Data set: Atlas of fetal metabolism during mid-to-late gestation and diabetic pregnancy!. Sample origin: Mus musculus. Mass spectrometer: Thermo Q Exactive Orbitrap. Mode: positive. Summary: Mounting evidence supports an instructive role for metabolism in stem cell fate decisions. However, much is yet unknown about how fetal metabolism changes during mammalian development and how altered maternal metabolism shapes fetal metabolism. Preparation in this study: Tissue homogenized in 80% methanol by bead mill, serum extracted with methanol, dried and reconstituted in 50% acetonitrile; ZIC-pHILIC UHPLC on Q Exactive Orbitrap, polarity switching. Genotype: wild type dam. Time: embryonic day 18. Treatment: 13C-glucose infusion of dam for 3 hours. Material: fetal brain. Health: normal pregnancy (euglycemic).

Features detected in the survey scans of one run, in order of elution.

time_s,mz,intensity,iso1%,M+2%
316,434.120,1.8e5,15,-
316,304.114,9.7e4,-,-
316,218.078,9.1e4,-,-
316,423.077,6.4e4,-,-
316,245.015,5.1e4,-,-
316,212.135,4.6e4,-,-
316,239.007,3.9e4,-,-
316,401.096,3.7e4,-,-
316,301.010,3.0e4,-,-
316,371.156,2.6e4,-,-
316,295.128,2.5e4,-,-
316,279.028,1.8e4,-,-
316,100.051,1.7e4,-,-
319,217.154,1.6e5,-,-
319,162.112,5.7e4,-,-
319,325.159,3.3e4,-,-
319,138.038,3.1e4,-,-
319,212.049,2.9e4,-,-
319,141.113,2.1e4,-,-
319,216.029,2.0e4,-,-
319,227.069,1.9e4,-,-
319,104.042,1.6e4,-,-
319,198.112,1.5e4,-,-
319,230.101,1.4e4,-,-
319,113.060,1.2e4,-,-
322,222.096,1.8e5,8,-
322,204.086,1.5e5,-,-
322,455.179,1.4e5,16,-
322,217.067,1.2e5,-,-
322,212.111,8.3e4,-,-
322,158.044,5.5e4,-,-
322,359.183,5.0e4,-,-
322,197.053,4.7e4,-,-
322,116.107,3.4e4,-,-
322,138.097,2.6e4,-,-
322,196.080,2.3e4,-,-
322,260.069,2.3e4,-,-
322,278.133,2.1e4,-,-
322,230.113,2.1e4,-,-
322,238.128,2.0e4,-,-
322,281.112,1.7e4,-,-
322,301.149,1.6e4,-,-
322,238.179,1.5e4,-,-
322,104.083,1.5e4,-,-
322,245.089,1.3e4,-,-
322,180.101,1.3e4,-,-
322,178.035,1.2e4,-,-
325,318.130,1.5e5,-,-
325,487.177,1.4e5,23,-
325,266.074,1.1e5,-,-
325,212.105,1.0e5,-,-
325,188.128,1.0e5,-,-
325,216.097,5.3e4,-,-
325,203.102,4.0e4,-,-
325,238.074,3.4e4,-,-
325,186.075,3.0e4,-,-
325,212.123,2.0e4,-,-
325,196.016,2.0e4,-,-
325,439.209,1.4e4,-,-
325,290.268,1.1e4,-,-
325,223.074,1.1e4,-,-
328,330.130,1.2e5,-,-
328,212.084,1.2e5,-,-
328,244.079,7.9e4,-,-
328,212.174,7.1e4,-,-
328,378.131,6.3e4,19,-
328,118.103,5.2e4,-,-
328,177.086,4.4e4,-,-
328,398.165,4.2e4,-,-
328,339.175,4.0e4,-,-
328,182.102,3.9e4,-,-
328,448.084,2.8e4,-,-
328,130.050,2.7e4,-,-
328,266.123,2.7e4,-,-
328,282.048,2.6e4,-,-
328,435.207,2.6e4,-,-
328,477.161,2.4e4,-,-
328,429.244,2.3e4,-,-
328,312.164,2.2e4,-,-
328,187.057,1.9e4,-,-
328,104.059,1.8e4,-,-
328,147.047,1.6e4,-,-
328,252.086,1.5e4,-,-
328,180.044,1.1e4,-,-
331,130.125,1.7e5,-,-
331,373.170,1.4e5,16,-
331,212.061,1.3e5,-,-
331,130.101,1.0e5,-,-
331,131.083,9.8e4,-,-
331,356.216,7.4e4,-,-
331,212.010,7.3e4,-,-
331,155.010,5.7e4,-,-
331,304.149,5.4e4,-,-
331,245.076,5.2e4,-,-
331,334.175,4.3e4,-,-
331,436.191,3.9e4,-,-
331,288.202,3.8e4,-,-
331,457.189,3.8e4,-,-
331,164.073,3.5e4,-,-
331,176.992,2.1e4,-,-
331,172.036,2.1e4,-,-
331,400.113,2.1e4,-,-
331,152.037,2.0e4,-,-
331,198.123,1.9e4,-,-
331,162.050,1.8e4,-,-
331,196.063,1.2e4,-,-
335,319.112,1.7e5,14,-
335,368.216,1.4e5,17,-
335,300.190,1.3e5,14,-
335,448.191,1.1e5,19,-
335,351.175,1.0e5,-,-
335,194.102,1.0e5,-,-
335,118.101,8.2e4,-,-
335,118.053,8.0e4,-,-
335,196.096,3.2e4,-,-
335,112.076,3.0e4,-,-
335,244.110,2.9e4,-,-
335,353.190,2.5e4,-,-
335,176.128,2.3e4,-,-
335,284.088,2.3e4,-,-
335,384.178,2.3e4,-,-
335,233.149,1.9e4,-,-
335,135.066,1.7e4,-,-
335,184.073,1.3e4,-,-
335,123.117,9.8e3,-,-
338,259.164,1.0e5,-,-
338,478.145,8.4e4,20,-
338,364.170,7.4e4,-,-
338,187.107,5.0e4,-,-
338,323.162,3.3e4,-,-
338,283.031,2.8e4,-,-
338,352.169,2.7e4,-,-
338,208.063,2.5e4,-,-
338,252.118,2.5e4,-,-
338,170.033,1.9e4,-,-
338,512.294,1.8e4,-,-
338,119.093,1.5e4,-,-
338,283.115,1.3e4,-,-
341,130.082,1.8e5,-,-
341,152.068,1.4e5,-,-
341,152.056,1.1e5,-,-
341,70.065,9.6e4,-,-
341,410.224,8.7e4,-,-
341,235.092,5.3e4,-,-
341,174.050,5.1e4,-,-
341,281.135,4.7e4,-,-
341,171.089,4.2e4,-,-
341,212.079,4.2e4,-,-
341,130.099,3.8e4,-,-
341,281.146,3.0e4,-,-
341,167.091,2.9e4,-,-
341,85.084,2.2e4,-,-
341,192.122,2.0e4,-,-
341,188.102,1.5e4,-,-
341,363.154,1.4e4,-,-
341,168.042,1.2e4,-,-
344,130.047,1.6e5,-,-
344,120.083,1.2e5,-,-
344,257.073,9.9e4,-,-
344,130.065,8.6e4,-,-
344,130.106,7.6e4,-,-
344,381.178,7.5e4,-,-
344,244.128,6.1e4,-,-
344,130.096,5.9e4,-,-
344,786.161,4.9e4,39,-
344,273.047,3.8e4,-,-
344,240.108,3.7e4,-,-
344,130.075,3.6e4,-,-
344,174.038,2.6e4,-,-
344,103.050,1.7e4,-,-
348,116.052,1.7e5,-,-
348,468.160,3.3e4,-,-
348,185.164,2.9e4,-,-
351,350.154,5.1e4,-,-
351,212.074,4.8e4,-,-
351,90.055,4.4e4,-,-
351,396.208,4.0e4,-,-
351,215.138,4.0e4,-,-
351,267.130,4.0e4,-,-
351,267.119,3.4e4,-,-
351,216.122,3.2e4,-,-
351,434.174,2.8e4,-,-
354,115.050,1.8e5,-,-
354,248.123,1.7e5,-,-
354,160.096,1.6e5,-,-
354,309.146,1.1e5,22,-
354,117.059,1.0e5,-,-
354,157.097,9.9e4,-,-
354,234.143,7.5e4,-,-
354,160.034,6.8e4,-,-
354,211.104,4.9e4,-,-
354,337.159,4.8e4,-,-
354,155.042,4.7e4,-,-
354,272.079,4.6e4,-,-
354,106.086,2.8e4,-,-
354,224.058,2.6e4,-,-
357,219.133,1.2e5,-,-
357,286.175,1.2e5,-,-
357,119.049,8.8e4,-,-
357,253.115,7.1e4,-,-
357,393.167,6.8e4,-,-
357,182.072,5.5e4,-,-
357,498.278,5.5e4,-,-
357,330.168,5.3e4,-,-
357,154.026,5.2e4,-,-
357,188.054,3.9e4,-,-
357,183.078,3.2e4,-,-
357,227.138,3.1e4,-,-
357,446.068,2.9e4,-,-
357,468.242,2.7e4,-,-
357,225.086,2.7e4,-,-
357,441.207,2.4e4,-,-
360,198.088,1.4e5,-,-
360,354.201,1.3e5,29,-
360,147.043,1.1e5,-,-
360,123.044,1.0e5,-,-
360,254.123,7.4e4,-,-
360,297.143,6.3e4,-,-
360,372.082,5.8e4,-,-
360,371.111,4.2e4,-,-
360,217.118,3.6e4,-,-
360,152.070,3.4e4,-,-
360,207.123,2.5e4,-,-
360,284.170,2.1e4,-,-
363,158.092,1.2e5,-,-
363,226.044,1.1e5,-,-
363,204.062,9.3e4,-,-
363,174.148,7.3e4,-,-
363,284.098,7.2e4,-,-
363,261.143,5.3e4,-,-
363,180.068,4.8e4,-,-
363,182.016,3.7e4,-,-
363,379.169,3.6e4,-,-
363,306.079,3.5e4,-,-
363,74.097,2.6e4,-,-
363,181.007,2.5e4,-,-
363,235.146,2.2e4,-,-
367,188.034,8.8e4,-,-
367,190.143,7.3e4,-,-
367,144.065,6.7e4,-,-
367,252.047,3.2e4,-,-
369,122.085,1.1e5,-,-
369,369.212,7.0e4,-,-
369,364.115,5.6e4,-,-
369,247.128,3.7e4,-,-
369,290.267,2.4e4,-,-
372,162.096,1.7e5,-,-
372,160.138,8.0e4,-,-
372,175.057,4.9e4,-,-
372,251.140,4.7e4,-,-
372,102.091,4.3e4,-,-
372,200.058,4.2e4,-,-
372,162.150,4.1e4,-,-
372,162.157,3.8e4,-,-
372,162.277,3.8e4,-,-
372,380.190,3.2e4,-,-
372,160.120,2.9e4,-,-
372,213.053,2.6e4,-,-
372,231.143,2.6e4,-,-
372,408.175,2.5e4,-,-
372,170.117,2.3e4,-,-
376,160.125,1.6e5,-,-
376,122.096,1.6e5,-,-
376,213.063,1.4e5,-,-
376,160.155,1.2e5,-,-
376,160.109,1.1e5,-,-
376,122.116,1.0e5,-,-
376,122.077,1.0e5,-,-
376,212.083,9.6e4,-,-
376,160.079,8.6e4,-,-
376,161.130,7.0e4,-,-
376,122.098,5.5e4,-,-
376,146.136,5.4e4,-,-
376,146.096,4.6e4,-,-
376,274.186,3.8e4,-,-
376,168.068,3.5e4,-,-
376,292.185,3.3e4,-,-
376,122.062,3.1e4,-,-
376,235.117,3.0e4,-,-
376,178.107,2.5e4,-,-
376,452.320,1.8e4,-,-
379,162.081,1.4e5,-,-
379,162.123,1.2e5,-,-
379,123.040,6.1e4,-,-
379,270.118,3.8e4,-,-
379,176.104,3.7e4,-,-
379,167.154,3.2e4,-,-
379,166.107,3.0e4,-,-
379,234.982,2.8e4,-,-
379,147.114,2.7e4,-,-
382,144.101,1.2e5,-,-
382,122.046,8.3e4,-,-
382,160.080,8.2e4,-,-
382,596.214,8.1e4,-,-
382,122.118,7.3e4,-,-
382,160.188,7.2e4,-,-
382,362.119,5.4e4,-,-
382,146.098,4.6e4,-,-
382,230.041,4.4e4,-,-
382,279.117,4.0e4,-,-
382,213.015,3.9e4,-,-
382,386.194,3.8e4,-,-
382,154.044,3.6e4,-,-
382,160.060,3.4e4,-,-
382,97.991,3.2e4,-,-
382,275.134,3.2e4,-,-
382,112.076,3.2e4,-,-
382,391.283,2.9e4,-,-
382,141.113,2.8e4,-,-
382,502.107,2.5e4,-,-
382,224.185,2.2e4,-,-
382,365.205,2.0e4,-,-
382,497.225,1.8e4,-,-
385,269.038,1.8e5,-,-
385,116.038,1.3e5,-,-
385,183.043,1.2e5,-,-
385,162.076,7.2e4,-,-
385,228.107,7.1e4,-,-
385,146.165,7.1e4,-,-
385,262.127,6.9e4,-,-
385,398.129,5.1e4,-,-
385,480.125,4.9e4,-,-
385,139.017,4.7e4,-,-
385,145.097,4.7e4,-,-
385,150.076,4.2e4,-,-
385,291.020,4.1e4,-,-
385,360.212,3.2e4,-,-
388,127.050,3.9e4,-,-
388,129.066,3.1e4,-,-
388,254.068,2.6e4,-,-
388,166.086,2.3e4,-,-
388,171.137,2.1e4,-,-
388,166.097,2.1e4,-,-
388,276.154,2.0e4,-,-
388,218.102,1.8e4,-,-
388,213.159,1.6e4,-,-
392,180.086,1.4e5,-,-
392,198.097,9.6e4,-,-
392,202.071,6.9e4,-,-
392,344.088,6.9e4,-,-
392,156.102,4.7e4,-,-
392,168.076,4.5e4,-,-
392,342.201,4.3e4,-,-
392,351.157,3.8e4,-,-
392,215.138,2.7e4,-,-
392,205.025,2.6e4,-,-
392,236.149,2.0e4,-,-
392,206.062,2.0e4,-,-
395,225.071,1.7e5,-,-
395,248.112,7.7e4,-,-
395,330.128,6.5e4,-,-
395,210.060,5.7e4,-,-
395,192.065,5.2e4,-,-
395,190.082,5.1e4,-,-
395,208.045,4.9e4,-,-
395,212.136,4.6e4,-,-
395,246.133,2.9e4,-,-
395,236.112,2.4e4,-,-
395,204.077,2.1e4,-,-
395,104.082,2.0e4,-,-
395,139.050,1.9e4,-,-
395,159.076,1.7e4,-,-
395,214.032,1.6e4,-,-
395,143.106,1.6e4,-,-
395,190.034,1.6e4,-,-
398,440.204,1.3e5,-,-
398,217.179,4.6e4,-,-
398,190.118,3.4e4,-,-
398,192.086,1.7e4,-,-
401,252.107,1.6e5,-,-
401,117.066,7.7e4,-,-
401,350.100,5.9e4,-,-
401,255.117,5.7e4,-,-
401,253.110,4.9e4,-,-
401,280.109,4.3e4,-,-
401,277.088,4.2e4,-,-
401,254.114,3.8e4,-,-
401,212.065,3.7e4,-,-
401,416.155,3.2e4,-,-
401,401.175,2.8e4,-,-
401,244.048,2.4e4,-,-
401,189.030,2.3e4,-,-
401,74.097,1.9e4,-,-
401,760.581,1.7e4,-,-
404,212.084,1.8e5,-,-
404,314.083,1.5e5,-,-
404,292.101,1.5e5,13,-
404,211.088,1.4e5,-,-
404,120.060,1.3e5,-,-
404,212.104,1.1e5,-,-
404,164.029,9.9e4,-,-
404,212.010,9.8e4,-,-
404,120.047,8.9e4,-,-
404,212.055,6.6e4,-,-
404,219.097,6.4e4,-,-
404,543.181,6.3e4,-,-
404,207.107,6.1e4,-,-
404,120.057,5.9e4,-,-
404,212.108,5.3e4,-,-
404,200.112,5.0e4,-,-
